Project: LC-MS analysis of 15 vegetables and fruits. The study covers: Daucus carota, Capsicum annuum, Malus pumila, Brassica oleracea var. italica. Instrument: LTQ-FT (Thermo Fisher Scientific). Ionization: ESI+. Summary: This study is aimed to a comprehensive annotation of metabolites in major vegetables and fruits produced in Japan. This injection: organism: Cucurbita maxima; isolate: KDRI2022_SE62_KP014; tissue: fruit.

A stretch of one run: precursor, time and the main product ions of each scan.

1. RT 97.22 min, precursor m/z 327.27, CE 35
128.94 (4), 143.03 (3), 154.76 (3), 156.03 (2), 214.06 (4), 228.09 (5), 249.20 (2), 250.07 (5), 282.10 (8), 292.11 (5), 310.24 (100)

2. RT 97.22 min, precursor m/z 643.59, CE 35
265.21 (11), 335.51 (25), 336.37 (24), 337.50 (9), 338.52 (8), 354.85 (6), 459.26 (100), 572.03 (8), 577.63 (14), 595.08 (10), 602.62 (8), 609.23 (18), 626.43 (39), 627.31 (12)

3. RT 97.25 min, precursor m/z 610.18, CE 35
220.97 (6), 266.92 (20), 281.07 (12), 355.05 (100), 371.02 (3), 577.02 (2)

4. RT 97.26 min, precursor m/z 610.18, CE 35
221.06 (3), 266.99 (22), 268.01 (15), 281.03 (7), 282.16 (8), 284.80 (3), 355.04 (56), 356.08 (100), 371.07 (3), 372.00 (4), 578.00 (5), 592.61 (6), 593.53 (6)

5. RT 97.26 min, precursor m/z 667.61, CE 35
341.04 (18), 406.08 (11), 417.57 (23), 425.47 (15), 428.91 (60), 434.74 (11), 439.34 (12), 472.99 (13), 493.33 (10), 546.91 (11), 558.37 (15), 586.48 (13), 609.15 (17), 649.51 (100)

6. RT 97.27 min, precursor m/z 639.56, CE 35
272.91 (8), 333.52 (14), 369.28 (9), 371.28 (13), 385.17 (10), 387.20 (24), 389.27 (100), 406.85 (58), 493.21 (9), 521.42 (8), 565.60 (11), 611.56 (32), 621.55 (91), 622.53 (11)

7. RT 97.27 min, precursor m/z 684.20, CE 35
222.16 (3), 266.98 (4), 325.03 (6), 325.98 (4), 340.94 (52), 342.07 (37), 355.17 (18), 356.17 (9), 358.36 (7), 359.16 (3), 429.02 (100), 429.98 (94), 639.04 (3), 667.50 (8)

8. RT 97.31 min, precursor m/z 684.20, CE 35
220.97 (3), 295.04 (2), 325.01 (8), 341.04 (49), 355.12 (12), 358.60 (5), 429.06 (100), 665.85 (3), 667.18 (2)

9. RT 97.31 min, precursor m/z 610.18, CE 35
221.10 (5), 221.97 (3), 267.02 (21), 267.98 (14), 281.05 (12), 282.06 (9), 355.03 (68), 356.11 (100), 371.00 (2), 371.94 (10), 555.36 (2), 578.01 (5), 592.36 (7), 593.38 (7)

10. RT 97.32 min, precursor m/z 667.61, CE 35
323.24 (27), 342.28 (13), 362.95 (14), 415.23 (23), 423.39 (14), 429.13 (62), 445.18 (14), 514.75 (14), 607.30 (18), 609.58 (14), 621.23 (18), 631.48 (20), 649.41 (100), 650.64 (26)

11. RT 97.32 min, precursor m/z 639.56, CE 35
189.10 (11), 333.60 (7), 369.31 (11), 371.28 (24), 387.24 (33), 389.18 (67), 405.13 (7), 406.84 (49), 499.47 (11), 535.24 (10), 590.54 (8), 611.48 (32), 621.40 (100), 622.73 (11)

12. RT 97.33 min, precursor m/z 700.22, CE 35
223.14 (19), 266.98 (18), 325.09 (21), 355.25 (21), 370.87 (47), 409.87 (17), 429.03 (100), 445.01 (69), 491.30 (24), 519.02 (22), 625.58 (20), 683.46 (27), 684.57 (29), 685.42 (19)
